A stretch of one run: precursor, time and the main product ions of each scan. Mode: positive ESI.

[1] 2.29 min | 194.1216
idx|m/z|Abundance
1|84.967|14
2|103.062|8
3|107.055|53
4|108.058|9
5|110.073|5
6|134.949|6
7|135.049|100
8|136.050|10
9|140.049|5
10|145.968|4
11|186.943|6
12|188.976|7
13|194.122|21

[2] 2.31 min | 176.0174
idx|m/z|Abundance
1|79.006|90
2|91.013|69
3|91.060|65
4|95.015|58
5|97.000|67
6|97.015|100
7|102.023|88
8|113.105|58
9|116.983|63
10|121.048|54
11|129.042|62
12|131.065|62
13|138.970|63
14|146.045|58
15|150.964|62
16|152.993|60
17|156.989|63
18|158.097|63

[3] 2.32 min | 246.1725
idx|m/z|Abundance
1|80.058|6
2|83.057|6
3|84.052|22
4|84.087|34
5|85.036|100
6|85.069|6
7|86.102|9
8|87.109|9
9|91.064|6
10|98.103|6
11|110.073|8
12|120.086|7
13|130.099|7
14|143.079|7
15|173.063|6
16|200.052|6
17|207.008|6
18|246.174|16

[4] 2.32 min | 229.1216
idx|m/z|Abundance
1|74.937|7
2|84.051|100
3|84.088|9
4|86.104|14
5|97.976|8
6|110.074|11
7|113.970|14
8|116.074|9
9|118.093|11
10|118.948|9
11|119.980|10
12|120.086|7
13|123.078|9
14|136.956|13
15|163.947|14
16|183.114|11
17|185.031|7
18|200.945|8

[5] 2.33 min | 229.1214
idx|m/z|Abundance
1|74.962|9
2|79.030|6
3|84.026|6
4|84.052|100
5|84.087|24
6|84.965|7
7|86.104|18
8|97.977|6
9|98.989|6
10|107.096|6
11|110.078|7
12|125.085|6
13|131.983|11
14|136.960|11
15|179.016|6
16|183.118|13
17|186.958|9
18|209.957|6

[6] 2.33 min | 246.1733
idx|m/z|Abundance
1|82.071|5
2|84.053|9
3|84.088|12
4|85.035|100
5|86.103|13
6|87.107|5
7|97.084|5
8|103.060|6
9|119.079|5
10|122.104|4
11|142.023|5
12|144.107|7
13|148.998|5
14|187.106|7
15|246.173|10

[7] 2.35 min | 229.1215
idx|m/z|Abundance
1|84.052|100
2|84.087|20
3|86.104|24
4|107.049|4
5|108.966|6
6|117.067|5
7|120.086|5
8|122.047|5
9|135.951|6
10|152.123|5
11|153.968|6
12|183.118|16
13|200.010|6

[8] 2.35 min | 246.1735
idx|m/z|Abundance
1|83.067|4
2|84.088|21
3|85.036|100
4|86.038|7
5|86.105|16
6|103.062|5
7|120.089|7
8|144.105|4
9|187.099|5
10|246.174|15

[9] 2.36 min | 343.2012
idx|m/z|Abundance
1|79.063|10
2|84.050|25
3|84.088|100
4|86.104|27
5|88.047|14
6|95.067|18
7|96.089|8
8|102.061|12
9|110.077|32
10|112.091|10
11|120.085|20
12|125.077|9
13|129.106|18
14|136.080|14
15|141.108|12
16|167.098|9
17|183.115|9
18|201.128|8

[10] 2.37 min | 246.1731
idx|m/z|Abundance
1|84.051|5
2|84.088|20
3|85.036|100
4|86.104|5
5|246.171|13

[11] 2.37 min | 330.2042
idx|m/z|Abundance
1|79.062|9
2|83.069|9
3|84.051|33
4|84.088|100
5|86.104|68
6|91.062|9
7|95.064|9
8|96.090|7
9|110.078|35
10|120.087|14
11|126.058|7
12|129.108|33
13|130.092|6
14|133.087|7
15|136.082|7
16|141.110|7
17|205.143|8
18|263.906|6

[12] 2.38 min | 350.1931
idx|m/z|Abundance
1|84.052|20
2|84.088|100
3|85.089|15
4|86.103|76
5|91.061|11
6|95.066|30
7|103.062|20
8|110.077|45
9|116.075|14
10|120.086|43
11|126.064|9
12|127.093|17
13|129.108|45
14|158.099|9
15|176.125|12
16|203.108|9
17|215.123|11
18|350.189|12

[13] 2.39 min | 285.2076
idx|m/z|Abundance
1|83.066|27
2|84.088|67
3|86.104|88
4|89.070|13
5|93.053|19
6|95.067|29
7|110.077|100
8|112.094|16
9|120.085|25
10|125.074|13
11|129.109|44
12|130.090|13
13|136.083|12
14|147.117|14
15|172.087|14
16|191.085|13
17|244.172|19
18|263.915|15

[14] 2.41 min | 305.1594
idx|m/z|Abundance
1|79.061|13
2|81.042|15
3|84.052|12
4|84.088|69
5|85.036|16
6|86.105|47
7|95.066|22
8|110.079|98
9|120.090|28
10|129.110|41
11|132.086|24
12|161.121|12
13|162.070|12
14|169.078|15
15|175.098|17
16|262.147|12
17|263.908|35
18|305.160|100

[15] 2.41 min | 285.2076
idx|m/z|Abundance
1|83.066|13
2|84.051|13
3|84.088|75
4|86.103|59
5|91.051|15
6|94.054|13
7|95.060|16
8|99.052|15
9|102.101|12
10|110.076|100
11|111.077|25
12|120.086|26
13|132.087|12
14|152.064|19
15|178.137|25
16|193.112|13
17|244.170|15
18|265.160|16

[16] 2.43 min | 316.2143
idx|m/z|Abundance
1|81.077|45
2|84.051|24
3|84.087|53
4|86.104|22
5|87.063|9
6|93.078|8
7|95.091|12
8|102.098|100
9|103.060|10
10|110.078|37
11|115.044|14
12|120.085|17
13|123.123|14
14|128.112|16
15|143.088|12
16|173.138|10
17|210.072|8
18|316.214|21

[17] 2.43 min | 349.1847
idx|m/z|Abundance
1|83.064|7
2|84.052|14
3|84.087|16
4|86.103|26
5|87.061|8
6|88.046|10
7|91.061|14
8|95.065|10
9|110.075|11
10|119.055|7
11|120.086|33
12|125.005|6
13|129.111|16
14|139.058|6
15|146.061|5
16|158.093|5
17|159.068|7
18|349.186|100

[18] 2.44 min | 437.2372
idx|m/z|Abundance
1|82.072|3
2|84.052|11
3|84.088|28
4|85.048|4
5|86.104|24
6|98.031|2
7|98.065|2
8|102.059|4
9|110.077|21
10|112.093|3
11|120.087|8
12|128.112|3
13|129.107|8
14|185.100|3
15|187.108|3
16|195.095|3
17|199.115|3
18|437.236|100

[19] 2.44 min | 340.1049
idx|m/z|Abundance
1|84.089|17
2|85.035|18
3|86.103|10
4|89.063|5
5|103.059|6
6|110.075|8
7|113.029|10
8|120.083|6
9|122.064|23
10|129.107|6
11|136.083|6
12|144.050|13
13|146.070|6
14|162.059|50
15|163.064|13
16|164.075|100
17|165.080|8
18|340.103|15

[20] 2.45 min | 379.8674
idx|m/z|Abundance
1|81.040|12
2|81.076|10
3|84.051|22
4|84.088|79
5|85.092|13
6|86.104|57
7|93.052|9
8|95.067|9
9|103.060|32
10|104.058|16
11|110.079|25
12|116.069|10
13|120.087|100
14|129.107|59
15|139.055|11
16|141.108|11
17|167.087|9
18|172.092|14

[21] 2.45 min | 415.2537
idx|m/z|Abundance
1|81.077|21
2|83.066|10
3|84.052|26
4|84.088|100
5|85.090|9
6|86.103|76
7|88.046|11
8|91.060|14
9|99.051|11
10|110.078|37
11|115.047|10
12|120.088|14
13|129.107|23
14|143.123|11
15|145.053|13
16|185.097|9
17|201.122|9
18|202.111|16

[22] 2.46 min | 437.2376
idx|m/z|Abundance
1|81.077|4
2|84.050|7
3|84.087|41
4|86.104|22
5|88.045|4
6|91.061|7
7|104.064|3
8|110.077|16
9|120.085|18
10|127.091|5
11|129.108|21
12|130.102|4
13|177.108|5
14|197.129|4
15|201.134|4
16|213.088|4
17|226.156|5
18|437.237|100

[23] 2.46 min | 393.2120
idx|m/z|Abundance
1|81.042|10
2|84.052|28
3|84.088|70
4|86.102|35
5|87.110|13
6|93.051|10
7|103.059|14
8|104.060|11
9|110.078|42
10|120.086|84
11|121.044|14
12|129.110|14
13|130.065|9
14|136.077|12
15|211.117|14
16|247.109|10
17|251.150|9
18|393.212|100

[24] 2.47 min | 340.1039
idx|m/z|Abundance
1|84.052|13
2|84.087|13
3|85.036|11
4|86.104|52
5|91.061|23
6|95.059|11
7|97.998|9
8|99.013|9
9|110.077|21
10|113.035|11
11|118.070|11
12|120.084|12
13|122.065|11
14|129.105|11
15|136.071|12
16|162.058|52
17|164.074|100
18|229.160|17

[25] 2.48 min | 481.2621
idx|m/z|Abundance
1|84.052|12
2|84.088|41
3|86.104|36
4|102.060|6
5|103.061|4
6|110.077|22
7|115.095|5
8|120.086|11
9|122.075|4
10|129.107|20
11|130.070|4
12|130.110|4
13|136.082|5
14|143.086|5
15|167.087|4
16|184.082|8
17|185.100|5
18|481.263|100

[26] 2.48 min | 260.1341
idx|m/z|Abundance
1|76.052|20
2|77.053|19
3|81.079|14
4|83.057|38
5|85.036|100
6|86.038|21
7|91.062|21
8|97.022|16
9|113.094|14
10|120.086|19
11|124.008|15
12|136.080|15
13|138.137|16
14|139.116|41
15|156.057|14
16|161.900|14
17|181.105|16
18|232.031|16

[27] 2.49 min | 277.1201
idx|m/z|Abundance
1|79.061|23
2|82.074|17
3|84.052|44
4|84.088|17
5|86.104|16
6|93.076|19
7|94.079|14
8|103.060|44
9|107.056|18
10|120.088|100
11|166.090|30
12|186.094|20
13|203.943|16
14|213.059|16
15|213.932|19
16|234.954|55
17|236.951|16
18|252.968|22

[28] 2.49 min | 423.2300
idx|m/z|Abundance
1|84.088|81
2|85.091|12
3|86.103|100
4|88.046|14
5|93.075|14
6|102.099|10
7|103.064|17
8|104.058|13
9|110.078|95
10|111.077|12
11|120.085|28
12|129.106|20
13|141.108|13
14|143.088|12
15|187.109|18
16|213.089|19
17|217.139|11
18|421.216|23

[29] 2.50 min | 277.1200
idx|m/z|Abundance
1|83.057|12
2|84.052|39
3|84.967|6
4|89.070|7
5|95.052|9
6|103.061|13
7|112.047|7
8|116.061|8
9|120.085|100
10|127.024|6
11|130.075|12
12|198.964|6
13|203.942|14
14|213.917|7
15|234.952|22
16|252.966|29
17|268.100|6
18|277.123|8

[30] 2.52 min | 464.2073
idx|m/z|Abundance
1|76.029|100
2|79.063|22
3|83.057|60
4|84.051|91
5|84.088|43
6|86.103|85
7|93.077|26
8|95.092|19
9|110.076|22
10|116.019|16
11|120.086|24
12|129.108|17
13|130.054|43
14|139.119|74
15|162.027|26
16|179.052|17
17|233.062|19
18|308.093|31

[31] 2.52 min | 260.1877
idx|m/z|Abundance
1|79.060|7
2|80.059|5
3|84.086|8
4|85.036|100
5|97.075|4
6|121.070|6
7|124.083|4
8|139.098|4
9|139.120|15
10|145.041|5
11|236.954|5
12|260.187|13

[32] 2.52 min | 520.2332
idx|m/z|Abundance
1|76.029|38
2|81.039|28
3|82.072|16
4|84.051|88
5|84.088|59
6|86.103|100
7|91.060|16
8|95.058|16
9|103.063|17
10|110.078|76
11|112.028|18
12|116.025|30
13|120.086|28
14|129.107|29
15|130.055|20
16|159.091|21
17|286.142|18
18|502.220|34

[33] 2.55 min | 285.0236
idx|m/z|Abundance
1|80.057|4
2|92.056|100
3|93.059|4
4|108.051|89
5|109.056|9
6|110.067|36
7|130.021|9
8|156.017|30
9|208.136|5
10|215.135|5
11|285.020|7

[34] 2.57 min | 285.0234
idx|m/z|Abundance
1|80.057|9
2|92.056|100
3|93.058|5
4|108.050|74
5|110.066|19
6|120.060|4
7|130.023|9
8|156.016|25
9|285.024|6

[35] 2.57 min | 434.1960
idx|m/z|Abundance
1|76.029|86
2|77.013|20
3|84.051|76
4|84.088|18
5|85.054|13
6|86.104|18
7|89.012|20
8|109.106|22
9|110.077|13
10|116.022|16
11|120.085|23
12|127.119|15
13|144.015|17
14|159.089|100
15|162.024|23
16|179.054|27
17|202.130|17
18|287.147|27

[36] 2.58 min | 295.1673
idx|m/z|Abundance
1|77.046|10
2|79.064|7
3|83.058|9
4|84.088|8
5|86.103|14
6|93.052|40
7|93.079|9
8|95.067|26
9|118.072|6
10|120.088|7
11|121.044|79
12|122.048|8
13|123.032|6
14|133.075|7
15|136.054|7
16|139.055|100
17|177.064|7
18|295.164|50

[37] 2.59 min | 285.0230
idx|m/z|Abundance
1|80.057|11
2|92.056|100
3|108.050|78
4|109.054|4
5|110.065|14
6|130.021|11
7|156.016|26
8|285.025|7

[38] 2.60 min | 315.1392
idx|m/z|Abundance
1|79.060|16
2|81.042|18
3|81.078|19
4|86.105|15
5|95.055|27
6|95.088|17
7|96.052|16
8|112.027|71
9|124.027|50
10|127.037|27
11|133.070|19
12|142.036|50
13|164.078|27
14|170.030|100
15|171.036|18
16|225.049|16
17|255.169|17
18|294.927|15

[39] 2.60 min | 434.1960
idx|m/z|Abundance
1|76.029|81
2|81.077|21
3|84.051|74
4|84.088|21
5|86.105|27
6|93.076|20
7|95.068|19
8|109.106|18
9|111.032|20
10|116.022|26
11|127.116|18
12|130.052|20
13|159.092|100
14|162.026|56
15|179.050|21
16|202.132|33
17|287.145|38
18|292.072|19

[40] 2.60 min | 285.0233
idx|m/z|Abundance
1|80.057|11
2|81.077|5
3|92.056|100
4|93.061|11
5|108.050|78
6|110.066|17
7|120.062|8
8|130.022|13
9|156.016|29
10|285.020|6

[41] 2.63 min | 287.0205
idx|m/z|Abundance
1|80.056|17
2|82.037|5
3|85.036|13
4|92.057|100
5|108.051|63
6|110.065|17
7|130.019|5
8|156.018|16
9|157.020|5
10|215.064|5

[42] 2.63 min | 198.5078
idx|m/z|Abundance
1|90.955|27
2|97.010|26
3|129.080|22
4|132.943|22
5|135.013|24
6|135.951|22
7|136.095|22
8|138.969|31
9|158.969|23
10|159.984|30
11|169.122|28
12|171.986|22
13|174.979|100
14|176.986|87
15|177.017|39
16|178.005|33
17|187.980|25
18|192.987|24

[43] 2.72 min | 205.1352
idx|m/z|Abundance
1|81.056|27
2|84.969|35
3|86.103|9
4|90.047|15
5|103.013|13
6|108.048|15
7|109.059|9
8|119.090|13
9|128.068|11
10|130.058|11
11|132.049|8
12|132.968|8
13|159.058|10
14|167.023|15
15|174.993|22
16|178.123|21
17|201.048|8
18|205.136|100

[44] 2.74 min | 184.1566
idx|m/z|Abundance
1|82.080|18
2|85.071|58
3|91.950|13
4|93.077|19
5|96.989|18
6|107.057|15
7|109.067|15
8|113.969|12
9|116.984|18
10|126.974|13
11|131.975|15
12|140.983|15
13|142.994|39
14|154.112|13
15|156.144|100
16|157.146|27
17|160.059|15
18|172.914|18

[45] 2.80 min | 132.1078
idx|m/z|Abundance
1|75.035|5
2|80.999|11
3|84.969|14
4|86.103|100
5|89.951|14
6|90.956|14
7|91.059|8
8|95.016|14
9|97.014|6
10|108.964|16
11|115.948|5
12|125.966|11
13|127.054|19
14|129.072|8

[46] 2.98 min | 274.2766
idx|m/z|Abundance
1|84.967|12
2|88.083|12
3|107.956|5
4|120.996|5
5|153.199|5
6|154.951|5
7|155.006|6
8|156.995|7
9|173.009|6
10|188.054|5
11|204.945|5
12|234.960|15
13|249.128|5
14|250.914|5
15|252.965|14
16|255.131|5
17|256.261|7
18|274.276|100

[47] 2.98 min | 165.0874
idx|m/z|Abundance
1|75.998|14
2|78.993|13
3|79.062|15
4|83.094|15
5|84.967|100
6|93.067|12
7|94.072|14
8|95.015|60
9|100.029|12
10|102.976|24
11|104.017|24
12|108.078|13
13|118.074|15
14|131.007|15
15|133.987|21
16|135.029|14
17|144.065|15
18|158.029|15

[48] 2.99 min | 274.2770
idx|m/z|Abundance
1|81.076|7
2|83.028|8
3|85.107|6
4|94.079|7
5|95.019|6
6|98.994|8
7|122.972|7
8|150.977|11
9|153.096|10
10|182.062|6
11|199.070|6
12|212.926|6
13|218.087|7
14|230.252|10
15|234.956|19
16|252.962|8
17|256.266|9
18|274.276|100

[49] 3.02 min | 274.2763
idx|m/z|Abundance
1|84.964|22
2|86.108|14
3|91.061|15
4|93.077|14
5|102.982|13
6|104.986|13
7|122.969|13
8|127.046|13
9|154.003|18
10|157.018|15
11|167.027|18
12|172.961|17
13|203.072|15
14|206.869|14
15|213.200|13
16|234.957|100
17|252.966|49
18|274.275|57

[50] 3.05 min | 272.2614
idx|m/z|Abundance
1|79.061|47
2|81.078|29
3|82.075|40
4|83.055|14
5|83.093|16
6|88.084|10
7|95.078|11
8|95.092|24
9|96.089|12
10|121.108|19
11|149.013|16
12|161.102|16
13|169.958|10
14|224.237|54
15|229.106|13
16|236.239|23
17|254.252|100
18|255.254|48

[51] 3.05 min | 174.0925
idx|m/z|Abundance
1|79.010|14
2|79.027|12
3|86.011|37
4|86.960|11
5|93.090|16
6|95.016|100
7|104.023|19
8|107.044|11
9|116.981|11
10|118.984|12
11|122.024|14
12|132.012|17
13|132.052|15
14|139.012|12
15|140.033|13
16|142.073|21
17|150.978|12
18|151.079|39

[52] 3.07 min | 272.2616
idx|m/z|Abundance
1|81.078|39
2|82.072|42
3|83.055|11
4|83.093|16
5|86.066|20
6|93.078|25
7|95.058|11
8|96.089|18
9|118.975|11
10|125.966|10
11|138.032|11
12|173.012|14
13|179.043|13
14|224.244|27
15|230.112|11
16|236.238|26
17|254.252|100
18|255.252|11

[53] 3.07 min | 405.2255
idx|m/z|Abundance
1|79.063|13
2|105.047|12
3|113.004|8
4|170.026|9
5|175.027|8
6|190.034|12
7|202.139|8
8|206.941|8
9|207.984|9
10|208.992|8
11|214.026|8
12|218.069|8
13|308.909|9
14|319.873|8
15|352.871|8
16|387.213|9
17|403.210|31
18|405.227|100

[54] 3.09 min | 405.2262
idx|m/z|Abundance
1|81.075|10
2|81.106|7
3|91.062|15
4|107.090|8
5|123.083|7
6|133.070|9
7|137.984|6
8|153.009|6
9|165.097|7
10|171.025|6
11|213.132|8
12|245.166|8
13|296.295|9
14|387.857|6
15|403.105|7
16|403.214|69
17|403.268|6
18|405.227|100

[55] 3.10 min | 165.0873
idx|m/z|Abundance
1|77.006|10
2|84.967|100
3|85.004|7
4|86.008|14
5|95.015|29
6|96.014|8
7|102.022|6
8|102.976|19
9|103.011|6
10|108.053|8
11|114.951|6
12|116.977|7
13|118.081|6
14|120.080|6
15|121.047|6
16|125.984|8
17|142.987|7
18|151.081|10

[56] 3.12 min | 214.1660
idx|m/z|Abundance
1|77.014|8
2|77.049|11
3|79.029|100
4|79.065|8
5|80.032|8
6|84.966|21
7|91.057|9
8|93.044|12
9|95.023|15
10|107.008|10
11|117.078|11
12|123.014|8
13|125.992|9
14|127.103|15
15|147.004|10
16|171.064|8
17|199.072|8
18|214.169|15

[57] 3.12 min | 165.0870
idx|m/z|Abundance
1|75.006|9
2|84.897|7
3|84.966|100
4|86.011|8
5|94.007|18
6|95.018|8
7|98.994|8
8|102.022|14
9|102.974|9
10|119.983|7
11|120.088|21
12|120.991|7
13|122.035|6
14|123.016|6
15|123.959|6
16|138.996|6
17|142.991|7
18|154.080|7

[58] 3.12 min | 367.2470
idx|m/z|Abundance
1|81.084|17
2|85.041|25
3|91.058|46
4|95.090|27
5|99.089|18
6|119.004|24
7|119.054|17
8|121.071|33
9|137.010|21
10|140.064|18
11|143.092|20
12|157.022|29
13|190.946|23
14|216.981|39
15|299.206|17
16|300.990|19
17|365.232|40
18|367.247|100

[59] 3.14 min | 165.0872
idx|m/z|Abundance
1|79.024|11
2|84.967|100
3|86.010|28
4|94.996|11
5|95.016|74
6|99.957|10
7|102.975|19
8|103.059|9
9|104.024|16
10|109.036|11
11|112.038|10
12|116.037|10
13|123.047|12
14|134.984|10
15|144.002|11
16|150.980|11
17|160.082|13
18|163.080|14

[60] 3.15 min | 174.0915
idx|m/z|Abundance
1|76.879|16
2|77.003|16
3|86.012|96
4|94.036|17
5|95.016|100
6|97.038|26
7|99.012|30
8|102.022|27
9|116.976|25
10|122.025|29
11|129.078|15
12|131.007|16
13|134.072|15
14|142.072|27
15|151.079|31
16|152.994|16
17|159.022|25
18|171.000|28

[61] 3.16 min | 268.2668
idx|m/z|Abundance
1|79.061|12
2|81.077|21
3|83.056|14
4|83.094|14
5|93.077|20
6|123.120|15
7|136.936|15
8|170.990|11
9|172.947|25
10|174.109|13
11|190.967|28
12|192.915|12
13|238.257|26
14|248.241|11
15|248.947|12
16|249.112|12
17|250.259|21
18|268.267|100

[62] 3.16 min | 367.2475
idx|m/z|Abundance
1|79.063|12
2|81.041|10
3|83.054|6
4|85.036|100
5|91.062|21
6|105.077|10
7|105.997|7
8|123.125|6
9|129.080|6
10|133.072|10
11|169.100|8
12|171.126|6
13|184.099|7
14|205.020|12
15|224.032|7
16|258.006|6
17|265.903|6
18|365.226|14

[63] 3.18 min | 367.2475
idx|m/z|Abundance
1|79.060|6
2|80.065|6
3|81.077|20
4|83.093|6
5|85.036|100
6|91.063|6
7|93.076|5
8|97.071|5
9|105.077|6
10|118.076|5
11|119.090|5
12|144.114|7
13|205.022|7
14|216.986|5
15|277.226|6
16|303.011|5
17|365.227|11
18|367.247|15

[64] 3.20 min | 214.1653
idx|m/z|Abundance
1|74.981|31
2|79.025|48
3|84.968|100
4|87.069|33
5|95.021|40
6|95.068|37
7|96.946|31
8|102.975|47
9|116.992|31
10|117.078|45
11|128.019|42
12|135.062|34
13|141.059|40
14|149.021|31
15|151.943|58
16|165.012|30
17|194.071|52
18|198.099|38

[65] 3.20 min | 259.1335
idx|m/z|Abundance
1|83.056|41
2|86.104|47
3|95.015|50
4|133.028|41
5|136.997|47
6|147.086|41
7|151.030|38
8|157.025|38
9|171.057|42
10|172.961|44
11|181.997|41
12|185.107|45
13|193.071|42
14|199.990|40
15|223.041|77
16|234.940|56
17|252.947|100
18|254.955|82

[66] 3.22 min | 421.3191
idx|m/z|Abundance
1|125.076|8
2|208.148|7
3|209.132|17
4|218.131|4
5|275.179|7
6|292.203|16
7|293.191|8
8|302.190|9
9|376.262|100
10|377.265|18
11|394.271|7
12|421.319|5

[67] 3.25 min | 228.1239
idx|m/z|Abundance
1|140.040|15
2|158.054|36
3|176.064|57
4|183.090|8
5|192.097|13
6|194.074|99
7|195.086|10
8|198.036|9
9|199.043|17
10|200.063|12
11|206.102|8
12|209.104|32
13|213.084|8
14|216.050|12
15|217.044|10
16|217.119|100
17|218.074|31
18|226.120|19

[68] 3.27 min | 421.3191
idx|m/z|Abundance
1|125.077|11
2|208.149|7
3|209.130|13
4|218.133|7
5|275.180|8
6|292.204|19
7|293.192|6
8|302.188|12
9|376.261|100
10|377.263|19
11|394.275|8
12|421.317|7

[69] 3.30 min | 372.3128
idx|m/z|Abundance
1|84.087|5
2|85.035|100
3|86.040|4
4|124.094|5
5|125.076|12
6|126.060|4
7|135.065|4
8|208.148|6
9|209.132|6
10|275.174|7
11|292.206|7
12|293.192|6
13|302.189|7
14|372.312|15

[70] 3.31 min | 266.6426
idx|m/z|Abundance
1|86.104|21
2|104.112|30
3|107.096|17
4|110.980|22
5|118.927|27
6|119.090|19
7|125.006|49
8|128.989|16
9|132.048|21
10|135.087|20
11|136.938|51
12|154.946|78
13|172.877|11
14|172.957|100
15|181.074|11
16|184.081|20
17|190.968|52
18|240.100|11

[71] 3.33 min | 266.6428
idx|m/z|Abundance
1|86.104|58
2|98.988|12
3|104.113|66
4|112.996|15
5|118.927|21
6|125.005|28
7|128.993|10
8|131.007|17
9|136.937|100
10|149.018|12
11|154.946|62
12|172.958|91
13|180.960|14
14|184.078|45
15|190.967|98
16|198.970|22
17|216.982|32
18|240.101|15

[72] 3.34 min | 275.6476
idx|m/z|Abundance
1|79.063|57
2|81.078|89
3|86.104|82
4|91.060|41
5|93.078|53
6|104.114|75
7|107.090|28
8|134.984|38
9|136.940|100
10|154.947|38
11|172.956|54
12|174.989|35
13|184.056|28
14|184.079|64
15|190.964|32
16|198.973|30
17|214.944|29
18|231.971|35

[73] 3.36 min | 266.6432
idx|m/z|Abundance
1|79.062|13
2|86.103|61
3|98.991|14
4|104.114|61
5|112.997|16
6|118.927|33
7|125.007|32
8|131.008|12
9|136.937|100
10|154.947|51
11|162.951|19
12|172.957|55
13|180.961|12
14|184.077|70
15|190.966|62
16|198.971|29
17|216.981|23
18|228.982|18

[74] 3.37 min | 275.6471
idx|m/z|Abundance
1|81.078|100
2|86.103|100
3|93.076|52
4|95.058|22
5|95.090|46
6|102.095|21
7|104.114|59
8|110.980|15
9|136.938|32
10|154.946|43
11|161.140|21
12|172.956|69
13|181.036|19
14|184.078|49
15|190.967|68
16|198.978|18
17|240.098|25
18|261.223|24

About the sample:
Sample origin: Mus musculus
MS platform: impact
Study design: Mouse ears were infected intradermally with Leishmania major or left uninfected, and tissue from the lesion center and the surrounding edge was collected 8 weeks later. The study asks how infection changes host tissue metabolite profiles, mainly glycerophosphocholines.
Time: 8 weeks post-infection
Material: ear tissue, lesion-adjacent edge or matched edge
Extract: aqueous (50% methanol)
Treatment: uninfected control
Dataset: Leishmania major ear infection Apr 2017
Accession: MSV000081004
